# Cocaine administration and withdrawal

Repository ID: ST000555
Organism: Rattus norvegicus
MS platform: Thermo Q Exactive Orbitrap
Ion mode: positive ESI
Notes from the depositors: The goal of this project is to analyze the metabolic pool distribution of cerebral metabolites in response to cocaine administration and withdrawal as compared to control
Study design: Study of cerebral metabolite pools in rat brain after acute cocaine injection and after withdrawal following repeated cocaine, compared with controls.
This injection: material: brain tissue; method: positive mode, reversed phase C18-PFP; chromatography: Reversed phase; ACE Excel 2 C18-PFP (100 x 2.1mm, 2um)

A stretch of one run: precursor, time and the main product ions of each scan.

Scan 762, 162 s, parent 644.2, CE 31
(373.2,8) | (488.3,32) | (489.3,7) | (578.6,14) | (587.6,100) | (588.5,15) | (621.9,21) | (622.6,14) | (635.3,22) | (636.1,7)

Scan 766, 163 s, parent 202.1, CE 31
(154.1,4) | (155.1,30) | (156.1,100) | (157.1,7) | (184.0,3) | (185.0,11)

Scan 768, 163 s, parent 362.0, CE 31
(344.1,100)

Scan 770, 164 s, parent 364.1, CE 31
(345.1,53) | (346.1,100)

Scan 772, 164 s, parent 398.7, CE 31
(200.0,48) | (246.0,41) | (308.3,39) | (341.2,22) | (342.4,29) | (352.2,100) | (353.4,35) | (372.0,27) | (379.8,40) | (381.2,23)

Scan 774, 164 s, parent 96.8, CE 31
(55.0,75) | (69.2,100) | (79.1,94)

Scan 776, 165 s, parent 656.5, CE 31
(591.0,6) | (595.3,23) | (596.0,12) | (623.5,14) | (627.7,7) | (636.6,7) | (643.2,12) | (644.4,65) | (645.0,100) | (647.5,12)

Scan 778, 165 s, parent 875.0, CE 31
(664.1,59) | (720.8,27) | (793.5,63) | (823.0,77) | (823.7,38) | (829.3,29) | (830.5,39) | (836.8,32) | (853.3,32) | (863.1,100)

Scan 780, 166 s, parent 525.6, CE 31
(217.1,8) | (245.0,22) | (427.2,9) | (473.1,7) | (476.6,13) | (483.9,100) | (511.5,58) | (512.3,6) | (514.7,30) | (515.7,18)

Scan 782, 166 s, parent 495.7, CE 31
(165.2,15) | (242.1,9) | (259.1,37) | (276.1,100) | (277.1,12) | (449.4,6) | (450.4,7) | (454.3,8) | (482.2,7) | (486.9,40)

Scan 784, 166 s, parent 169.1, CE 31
(150.2,33) | (151.1,100) | (152.1,11)

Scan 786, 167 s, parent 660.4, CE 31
(259.0,11) | (276.2,28) | (550.1,6) | (562.6,10) | (568.7,100) | (605.4,5) | (606.4,6) | (645.8,5) | (648.6,18) | (649.3,4)

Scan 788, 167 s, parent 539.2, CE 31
(377.2,100)

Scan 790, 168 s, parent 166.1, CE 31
(119.3,6) | (120.1,62) | (123.1,10) | (133.0,20) | (134.0,11) | (137.1,11) | (138.1,43) | (147.1,9) | (148.2,15) | (149.0,100)

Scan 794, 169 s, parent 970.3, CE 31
(896.9,34) | (926.1,59) | (929.6,100) | (930.5,32) | (936.8,33) | (940.6,71) | (943.7,84) | (944.3,94) | (957.5,35) | (959.5,33)

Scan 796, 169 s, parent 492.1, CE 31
(165.1,18) | (242.1,12) | (259.1,31) | (260.1,6) | (276.1,100) | (277.3,13) | (449.2,8) | (474.4,7) | (482.5,7) | (483.2,32)

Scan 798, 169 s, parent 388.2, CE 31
(371.2,100)

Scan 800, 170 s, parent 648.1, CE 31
(242.1,4) | (259.1,11) | (276.1,27) | (531.3,4) | (550.6,4) | (556.5,100) | (599.2,8) | (622.9,10) | (623.5,5) | (636.6,18)

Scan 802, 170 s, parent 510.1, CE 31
(177.1,27) | (205.0,23) | (333.1,12) | (449.3,5) | (450.1,5) | (454.4,100) | (458.8,84) | (495.6,5) | (497.9,3) | (501.1,11)

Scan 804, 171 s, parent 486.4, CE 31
(165.1,25) | (242.1,13) | (259.2,43) | (276.1,100) | (277.2,21) | (438.4,9) | (445.0,11) | (463.1,11) | (467.4,22) | (477.4,13)

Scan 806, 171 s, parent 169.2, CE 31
(141.2,2) | (150.2,38) | (151.1,100) | (152.1,2)

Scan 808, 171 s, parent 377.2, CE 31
(243.1,100) | (244.1,12) | (359.2,13) | (360.2,3)

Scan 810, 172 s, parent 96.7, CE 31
(55.1,30) | (67.1,4) | (69.1,72) | (79.1,100)

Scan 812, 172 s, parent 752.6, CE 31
(658.9,21) | (679.0,19) | (712.8,24) | (722.7,33) | (728.8,24) | (733.4,24) | (736.5,33) | (739.4,100) | (740.6,14) | (742.8,20)

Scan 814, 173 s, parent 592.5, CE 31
(217.2,6) | (245.0,19) | (527.4,5) | (531.4,31) | (553.6,6) | (559.3,100) | (563.2,13) | (564.3,6) | (579.1,28) | (583.4,38)

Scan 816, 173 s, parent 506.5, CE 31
(177.2,26) | (205.0,25) | (206.1,4) | (333.1,15) | (449.3,5) | (450.4,3) | (451.0,100) | (455.3,89) | (495.5,4) | (497.5,11)

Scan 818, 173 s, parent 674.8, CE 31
(333.2,4) | (542.8,4) | (564.0,19) | (594.9,15) | (599.6,5) | (600.9,100) | (606.5,12) | (628.9,11) | (629.6,5) | (663.0,15)

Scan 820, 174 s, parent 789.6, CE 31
(563.1,21) | (674.2,22) | (691.2,25) | (702.6,19) | (708.1,60) | (743.8,35) | (745.5,30) | (751.4,26) | (777.6,100) | (778.5,24)

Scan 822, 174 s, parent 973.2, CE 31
(928.9,40) | (932.2,39) | (932.9,45) | (940.0,26) | (943.0,42) | (943.8,44) | (946.1,24) | (946.9,100) | (960.5,36) | (962.5,24)

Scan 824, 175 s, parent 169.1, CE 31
(150.2,34) | (151.1,100)

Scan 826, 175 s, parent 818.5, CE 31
(478.2,16) | (559.2,25) | (644.7,63) | (681.7,18) | (755.4,34) | (756.0,18) | (767.9,15) | (768.6,100) | (793.7,69) | (805.1,20)

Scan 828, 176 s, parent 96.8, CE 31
(55.0,24) | (67.1,19) | (69.1,100) | (79.2,78)

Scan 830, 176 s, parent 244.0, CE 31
(198.0,100) | (199.0,5) | (226.9,10)

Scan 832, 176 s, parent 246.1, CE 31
(199.2,11) | (200.0,100) | (201.1,5) | (229.0,10)

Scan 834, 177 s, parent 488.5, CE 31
(198.1,18) | (200.1,14) | (244.0,100) | (245.1,19) | (246.1,61) | (304.2,14) | (428.3,7) | (467.0,9) | (470.1,20) | (471.1,10)

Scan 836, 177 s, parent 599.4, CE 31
(217.1,7) | (245.0,16) | (534.0,7) | (538.4,21) | (546.3,5) | (563.1,8) | (566.1,6) | (568.7,100) | (586.2,30) | (590.4,33)

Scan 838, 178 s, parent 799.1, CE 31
(674.3,26) | (691.3,24) | (711.8,21) | (717.4,65) | (739.2,32) | (752.8,27) | (754.6,33) | (760.3,27) | (787.0,100) | (787.6,33)

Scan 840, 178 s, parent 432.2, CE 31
(415.2,100)

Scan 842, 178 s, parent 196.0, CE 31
(150.2,8) | (163.9,84) | (177.2,19) | (178.1,100)

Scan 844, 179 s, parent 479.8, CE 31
(245.1,7) | (268.1,8) | (337.7,24) | (346.3,53) | (416.2,9) | (426.8,100) | (449.3,5) | (454.4,10) | (458.8,11) | (469.2,10)

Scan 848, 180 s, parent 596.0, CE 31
(217.2,10) | (245.1,17) | (488.5,8) | (534.8,21) | (562.9,15) | (564.0,100) | (564.9,9) | (568.6,7) | (582.7,38) | (586.9,30)

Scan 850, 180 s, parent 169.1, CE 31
(141.2,3) | (150.2,47) | (151.1,100)

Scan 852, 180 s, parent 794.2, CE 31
(674.3,39) | (691.3,33) | (712.8,100) | (732.2,35) | (748.5,45) | (750.1,63) | (755.7,48) | (776.4,41) | (782.1,84) | (782.9,95)

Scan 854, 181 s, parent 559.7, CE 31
(259.1,6) | (276.1,23) | (501.7,12) | (513.7,9) | (525.0,5) | (525.6,5) | (528.8,6) | (534.6,100) | (549.7,5) | (550.7,7)

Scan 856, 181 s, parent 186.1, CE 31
(110.1,100) | (123.2,16) | (139.1,14) | (140.1,10) | (151.1,10) | (157.1,15) | (167.1,95) | (168.1,42) | (169.0,69) | (170.1,13)

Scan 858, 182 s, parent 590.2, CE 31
(217.2,7) | (245.0,16) | (416.3,5) | (480.9,10) | (524.5,7) | (529.1,20) | (556.4,100) | (563.0,7) | (576.9,23) | (581.2,25)

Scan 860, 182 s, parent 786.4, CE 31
(674.3,26) | (704.9,81) | (721.3,26) | (731.9,24) | (737.7,60) | (742.1,31) | (748.2,47) | (755.7,27) | (761.5,100) | (774.7,96)

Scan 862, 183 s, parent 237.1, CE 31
(178.0,21) | (195.1,100) | (196.1,9) | (205.0,2) | (219.2,3) | (220.1,25) | (221.1,3)

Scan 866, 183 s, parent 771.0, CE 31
(600.1,6) | (608.4,13) | (649.6,7) | (693.5,46) | (699.2,5) | (717.2,31) | (720.0,9) | (724.4,14) | (726.5,100) | (746.2,7)

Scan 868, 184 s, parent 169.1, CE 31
(141.1,3) | (150.1,50) | (151.1,100)

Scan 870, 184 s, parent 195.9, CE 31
(163.9,100) | (177.0,6) | (178.1,7) | (179.0,2)

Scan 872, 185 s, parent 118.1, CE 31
(72.1,100) | (100.0,2)

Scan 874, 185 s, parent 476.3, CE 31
(459.2,100)

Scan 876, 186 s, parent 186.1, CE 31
(110.1,85) | (123.1,15) | (139.1,14) | (140.1,12) | (151.1,13) | (157.0,20) | (167.1,100) | (168.2,47) | (169.0,81) | (170.0,13)

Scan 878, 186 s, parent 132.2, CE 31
(86.1,100)

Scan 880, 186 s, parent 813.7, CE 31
(693.4,42) | (694.3,7) | (717.1,32) | (725.8,8) | (726.5,100) | (766.2,15) | (767.1,12) | (778.4,21) | (790.9,29) | (791.6,31)

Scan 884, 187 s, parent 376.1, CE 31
(340.2,2) | (358.1,100)

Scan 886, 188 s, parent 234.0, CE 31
(217.1,100)

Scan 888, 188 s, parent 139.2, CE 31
(81.2,4) | (83.1,9) | (95.2,11) | (97.1,3) | (107.0,5) | (110.1,4) | (111.1,59) | (112.2,4) | (121.1,100) | (139.2,70)

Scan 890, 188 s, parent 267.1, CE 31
(207.1,5) | (208.1,26) | (225.0,100) | (226.1,4) | (249.1,29) | (250.1,17)
